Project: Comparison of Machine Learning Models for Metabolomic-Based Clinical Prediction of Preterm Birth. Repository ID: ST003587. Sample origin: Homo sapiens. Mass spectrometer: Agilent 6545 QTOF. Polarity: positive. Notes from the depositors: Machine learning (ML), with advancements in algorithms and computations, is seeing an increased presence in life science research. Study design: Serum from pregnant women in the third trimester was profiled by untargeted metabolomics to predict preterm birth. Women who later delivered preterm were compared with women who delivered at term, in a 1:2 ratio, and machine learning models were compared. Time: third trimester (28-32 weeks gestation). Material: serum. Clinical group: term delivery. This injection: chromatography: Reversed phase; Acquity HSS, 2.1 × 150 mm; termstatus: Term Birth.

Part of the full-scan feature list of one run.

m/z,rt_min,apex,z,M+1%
303.646,9.70,5.8e2,-,-
627.297,9.71,1.4e3,-,-
550.302,9.71,6.4e2,-,-
288.633,9.72,2.7e3,2,31
200.201,9.72,2.1e3,-,-
801.986,9.72,2.1e3,2,83
558.293,9.72,1.2e3,-,-
289.631,9.72,1.2e3,2,31
546.796,9.72,8.9e2,2,91
256.196,9.72,8.1e2,-,-
856.566,9.72,5.0e2,-,-
610.307,9.72,2.9e3,1,23
604.290,9.72,1.5e3,1,32
548.298,9.72,9.2e2,2,53
600.278,9.72,8.6e2,-,-
798.978,9.72,8.0e2,2,107
287.130,9.73,1.9e3,1,28
287.633,9.73,1.7e3,2,31
619.256,9.73,6.8e2,1,41
567.370,9.73,5.2e2,2,44
271.658,9.73,4.8e2,-,-
812.540,9.73,8.7e2,-,-
813.985,9.73,7.4e2,2,93
451.265,9.73,5.1e2,-,-
551.311,9.74,1.7e3,2,55
559.295,9.74,7.3e2,-,-
628.297,9.74,5.2e2,-,-
560.297,9.74,5.0e2,-,-
265.142,9.74,4.7e2,-,-
563.312,9.74,4.7e2,2,60
811.537,9.75,2.1e3,-,-
972.576,9.75,1.6e3,1,43
448.289,9.75,8.1e2,-,-
300.633,9.75,6.0e2,-,-
414.786,9.76,1.3e3,2,40
299.218,9.76,6.1e2,-,-
417.765,9.77,1.7e3,-,-
368.194,9.77,8.3e2,-,-
219.195,9.78,1.8e3,-,-
233.193,9.78,7.0e2,-,-
326.377,9.78,1.0e3,-,-
553.871,9.79,1.4e3,2,61
291.192,9.79,1.3e3,-,-
236.221,9.79,8.9e2,-,-
327.213,9.79,1.8e3,1,17
325.177,9.79,1.4e3,1,24
255.175,9.79,8.3e2,-,-
339.192,9.79,6.3e2,-,-
556.350,9.80,3.2e3,2,59
149.024,9.80,7.9e2,-,-
307.166,9.80,2.9e3,1,24
534.365,9.80,1.4e3,-,-
353.229,9.80,4.7e2,-,-
454.291,9.81,1.2e3,1,29
476.274,9.81,4.8e2,-,-
347.161,9.82,9.8e2,-,-
352.199,9.83,1.2e3,-,-
528.409,9.83,5.9e2,-,-
279.195,9.83,2.5e3,1,16
768.514,9.83,1.1e3,1,24
471.287,9.83,6.0e2,-,-
437.193,9.84,7.4e2,-,-
295.189,9.84,4.9e2,-,-
391.164,9.84,1.0e3,-,-
202.591,9.84,6.8e2,-,-
767.511,9.85,3.2e3,-,-
762.555,9.85,6.3e2,-,-
737.500,9.86,1.6e3,1,35
263.198,9.86,1.4e3,-,-
456.612,9.86,5.2e2,3,82
379.208,9.86,5.6e2,-,-
695.436,9.86,5.0e2,-,-
531.859,9.87,1.7e3,2,63
395.752,9.87,1.5e3,-,-
392.773,9.87,5.7e2,-,-
451.265,9.87,5.3e2,-,-
673.422,9.88,8.5e2,2,68
250.179,9.88,4.8e2,-,-
508.337,9.89,5.9e2,-,-
373.237,9.89,1.1e3,-,-
89.008,9.89,5.7e2,-,-
501.332,9.91,6.8e2,-,-
510.347,9.91,1.1e3,-,-
297.146,9.91,5.1e2,-,-
321.239,9.93,6.8e2,-,-
509.846,9.94,2.1e3,1,20
381.224,9.94,1.1e3,-,-
513.327,9.94,1.0e3,-,-
651.911,9.94,9.3e2,2,48
648.932,9.94,7.3e2,-,-
236.095,9.94,7.0e2,-,-
315.194,9.95,2.1e3,1,22
197.593,9.95,1.1e3,-,-
317.208,9.95,9.8e2,-,-
337.176,9.95,6.2e2,-,-
422.248,9.95,6.0e2,-,-
275.161,9.95,4.8e2,-,-
400.125,9.95,1.7e3,1,18
218.106,9.95,1.1e3,-,-
619.305,9.95,6.3e2,-,-
489.338,9.96,2.9e3,-,-
274.180,9.96,2.5e3,1,21
332.138,9.96,1.5e3,1,27
651.409,9.96,1.3e3,-,-
368.218,9.96,8.7e2,-,-
245.081,9.96,5.0e2,-,-
641.286,9.96,4.9e2,-,-
718.529,9.96,9.3e2,-,-
221.117,9.96,7.4e2,-,-
249.184,9.97,2.5e3,-,-
194.593,9.97,2.4e3,2,30
332.221,9.97,2.4e3,1,22
328.179,9.97,2.4e3,2,33
349.168,9.97,1.9e3,2,39
421.745,9.97,1.1e3,-,-
165.054,9.97,7.7e2,-,-
350.167,9.97,7.0e2,-,-
177.080,9.97,6.7e2,-,-
408.122,9.97,6.0e2,-,-
649.433,9.97,5.5e2,-,-
957.630,9.97,5.1e2,-,-
482.754,9.97,5.1e2,2,66
142.976,9.97,4.8e2,-,-
203.107,9.97,4.7e2,-,-
215.106,9.97,2.5e3,2,28
161.096,9.97,2.4e3,1,14
393.158,9.97,2.3e3,1,21
546.354,9.97,1.6e3,1,31
670.314,9.97,1.3e3,1,41
451.265,9.97,1.1e3,-,-
297.239,9.97,9.0e2,-,-
363.156,9.97,7.4e2,-,-
568.336,9.97,6.7e2,-,-
345.166,9.97,6.1e2,-,-
206.101,9.98,2.6e3,2,27
209.117,9.98,1.1e3,-,-
269.138,9.98,1.0e3,-,-
449.148,9.98,1.0e3,1,27
237.112,9.98,7.3e2,-,-
370.258,9.99,2.1e3,1,24
724.488,9.99,1.5e3,-,-
359.218,9.99,8.9e2,-,-
626.918,10.00,9.5e2,1,30
157.083,10.00,6.5e2,-,-
437.213,10.00,9.4e2,-,-
479.319,10.00,7.7e2,-,-
570.354,10.00,6.4e2,-,-
351.213,10.00,4.8e2,-,-
629.396,10.01,2.1e3,-,-
319.186,10.01,9.1e2,-,-
488.334,10.01,1.1e3,-,-
369.203,10.01,7.3e2,-,-
400.722,10.01,6.6e2,-,-
495.293,10.02,7.3e2,-,-
627.420,10.02,6.3e2,-,-
487.833,10.03,2.5e3,-,-
629.898,10.03,1.4e3,2,38
246.623,10.03,1.2e3,-,-
443.183,10.03,5.4e2,-,-
498.255,10.04,4.8e2,-,-
345.202,10.04,4.7e2,-,-
517.335,10.04,4.9e2,-,-
607.383,10.05,2.6e3,-,-
305.208,10.05,1.1e3,-,-
269.208,10.05,9.2e2,-,-
261.182,10.05,8.3e2,-,-
327.192,10.06,3.1e3,1,20
604.906,10.06,1.2e3,2,63
466.321,10.06,1.2e3,2,30
329.208,10.06,8.9e2,-,-
674.503,10.06,7.7e2,1,39
429.142,10.06,5.0e2,-,-
680.462,10.07,1.8e3,-,-
465.820,10.07,2.2e3,1,16
279.195,10.07,5.9e2,-,-
608.386,10.07,5.7e2,-,-
607.885,10.08,1.7e3,-,-
202.591,10.08,1.0e3,-,-
339.192,10.08,8.6e2,-,-
469.301,10.09,9.0e2,-,-
457.306,10.09,7.3e2,-,-
505.311,10.09,6.2e2,3,74
421.744,10.09,5.0e2,-,-
140.068,10.10,1.7e3,-,-
462.305,10.10,5.2e2,-,-
429.742,10.11,4.7e2,-,-
297.146,10.11,2.0e3,-,-
962.591,10.11,1.4e3,1,50
586.308,10.12,2.6e3,-,-
603.298,10.12,1.3e3,1,26
524.299,10.12,9.8e2,2,76
526.302,10.12,6.6e2,2,53
618.246,10.12,5.0e2,-,-
765.986,10.12,2.0e3,2,78
580.291,10.12,1.3e3,-,-
534.293,10.12,1.2e3,1,33
913.604,10.12,1.0e3,1,54
296.146,10.12,8.9e2,-,-
762.978,10.12,6.9e2,2,100
297.648,10.13,7.1e2,-,-
